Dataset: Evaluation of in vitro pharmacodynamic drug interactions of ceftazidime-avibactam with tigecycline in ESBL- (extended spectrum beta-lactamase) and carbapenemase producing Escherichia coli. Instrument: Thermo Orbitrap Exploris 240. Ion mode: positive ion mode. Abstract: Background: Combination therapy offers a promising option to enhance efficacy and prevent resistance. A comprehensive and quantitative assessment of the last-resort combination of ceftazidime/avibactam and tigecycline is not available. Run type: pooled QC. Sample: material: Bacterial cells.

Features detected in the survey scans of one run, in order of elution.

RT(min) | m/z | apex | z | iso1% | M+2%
11.56 | 602.3246 | 1.5e6 | 1 | 35 | -
11.58 | 242.1861 | 4.3e6 | 1 | 12 | -
11.58 | 597.3344 | 4.0e6 | 1 | 27 | 5
11.58 | 261.1938 | 3.1e6 | 1 | 6 | -
11.58 | 294.1670 | 1.3e6 | 1 | 21 | -
11.58 | 207.0973 | 1.2e6 | 1 | 9 | -
11.58 | 147.1127 | 1.2e6 | - | - | -
11.58 | 86.0947 | 8.7e5 | - | - | -
11.58 | 65.0496 | 7.1e5 | - | - | -
11.58 | 84.0806 | 6.8e5 | - | - | -
11.58 | 604.2814 | 6.1e5 | - | - | -
11.59 | 90.0548 | 4.5e6 | - | - | -
11.59 | 810.3610 | 2.1e6 | 1 | 44 | 13
11.59 | 554.3036 | 1.4e6 | 1 | 29 | -
11.59 | 357.2492 | 1.2e6 | 1 | 19 | -
11.59 | 630.2718 | 7.3e5 | 1 | 42 | -
11.61 | 379.2084 | 1.0e6 | 1 | 22 | -
11.61 | 248.1240 | 8.0e5 | - | - | -
11.61 | 416.2611 | 7.0e5 | - | - | -
11.62 | 205.0817 | 2.9e6 | 1 | 9 | -
11.64 | 352.0628 | 8.4e5 | - | - | -
11.64 | 514.2866 | 6.1e5 | 1 | 24 | -
11.66 | 271.0897 | 4.6e6 | 1 | 11 | -
11.66 | 148.0603 | 2.0e6 | - | - | -
11.66 | 497.2083 | 2.0e6 | 1 | 19 | -
11.66 | 74.0599 | 1.5e6 | - | - | -
11.66 | 250.1054 | 1.1e6 | - | - | -
11.66 | 287.0637 | 8.0e5 | - | - | -
11.66 | 131.1177 | 6.1e5 | - | - | -
11.67 | 375.2234 | 4.4e6 | 1 | 20 | -
11.67 | 417.2452 | 2.6e6 | 1 | 20 | -
11.67 | 504.2769 | 2.3e6 | 1 | 22 | -
11.69 | 213.0868 | 6.4e5 | - | - | -
11.70 | 249.1450 | 2.6e6 | 2 | 28 | -
11.70 | 497.2825 | 1.9e6 | 1 | 23 | -
11.70 | 347.2287 | 1.4e6 | 1 | 15 | -
11.70 | 350.1554 | 8.5e5 | 1 | 19 | -
11.72 | 418.2181 | 1.7e6 | 1 | 22 | -
11.73 | 362.1554 | 1.9e6 | 1 | 15 | -
11.73 | 317.1452 | 1.2e6 | 1 | 14 | -
11.73 | 257.1606 | 8.6e5 | 2 | 33 | -
11.73 | 573.2506 | 8.6e5 | 1 | 20 | -
11.73 | 374.1555 | 8.5e5 | - | - | -
11.73 | 74.0235 | 7.2e5 | - | - | -
11.73 | 187.0712 | 6.0e5 | - | - | -
11.75 | 295.0955 | 5.5e6 | 1 | 10 | 4
11.75 | 116.0340 | 1.7e6 | - | - | -
11.75 | 376.1712 | 9.8e5 | 1 | 17 | -
11.75 | 346.2211 | 8.3e5 | - | - | -
11.75 | 189.0868 | 7.7e5 | - | - | -
11.75 | 189.1344 | 5.9e5 | - | - | -
11.76 | 299.0999 | 5.6e6 | 1 | 9 | -
11.76 | 184.0731 | 1.8e6 | 1 | 5 | -
11.76 | 553.2905 | 1.2e6 | 2 | 66 | -
11.76 | 331.2337 | 1.1e6 | 1 | 19 | -
11.76 | 471.2921 | 1.1e6 | 1 | 25 | -
11.76 | 373.1715 | 8.7e5 | - | - | -
11.78 | 74.0235 | 4.5e6 | 1 | 3 | -
11.79 | 416.1594 | 2.9e6 | 1 | 14 | -
11.79 | 453.0309 | 1.9e6 | 1 | 16 | -
11.79 | 319.9934 | 1.8e6 | 1 | 12 | -
11.79 | 70.0286 | 1.2e6 | - | - | -
11.81 | 306.1591 | 5.5e6 | 1 | 13 | 4
11.81 | 135.0479 | 3.2e6 | - | - | -
11.81 | 235.0923 | 3.0e6 | 1 | 8 | -
11.81 | 138.0580 | 8.2e5 | - | - | -
11.81 | 136.0488 | 7.3e5 | - | - | -
11.81 | 427.1820 | 6.0e5 | 1 | 24 | -
11.84 | 460.2508 | 6.3e5 | 1 | 28 | -
11.85 | 157.0736 | 2.4e6 | - | - | -
11.87 | 375.2345 | 9.8e5 | - | - | -
11.87 | 342.0254 | 6.4e5 | - | - | -
11.89 | 150.0581 | 4.4e6 | - | - | -
11.89 | 158.0807 | 1.1e6 | - | - | -
11.89 | 526.2977 | 9.6e5 | 1 | 22 | -
11.89 | 821.4247 | 7.5e5 | - | - | -
11.89 | 115.0879 | 6.3e5 | - | - | -
11.89 | 95.0602 | 6.0e5 | - | - | -
11.89 | 156.1035 | 6.0e5 | - | - | -
11.90 | 118.0861 | 5.2e6 | - | - | -
11.90 | 294.1670 | 4.5e6 | 1 | 16 | -
11.90 | 90.0548 | 4.3e6 | - | - | -
11.90 | 111.0745 | 8.7e5 | - | - | -
11.90 | 70.0638 | 8.4e5 | - | - | -
11.90 | 448.1821 | 6.7e5 | - | - | -
11.92 | 205.0817 | 4.8e6 | 1 | 7 | -
11.92 | 275.1843 | 2.4e6 | 1 | 8 | -
11.92 | 163.0711 | 1.7e6 | - | - | -
11.93 | 156.0798 | 2.1e6 | 1 | 15 | 10
11.93 | 187.0711 | 9.5e5 | - | - | -
11.93 | 156.0502 | 6.9e5 | - | - | -
11.93 | 84.0805 | 6.6e5 | - | - | -
11.93 | 178.0585 | 6.2e5 | - | - | -
11.95 | 235.1187 | 3.4e6 | 1 | 13 | -
11.95 | 175.1439 | 2.5e6 | 1 | 11 | -
11.95 | 254.1267 | 1.0e6 | - | - | -
11.96 | 86.0962 | 5.7e6 | - | - | -
11.96 | 150.0581 | 4.0e6 | - | - | -
11.96 | 74.0599 | 1.2e6 | - | - | -
11.98 | 411.2164 | 4.1e6 | 2 | 43 | -
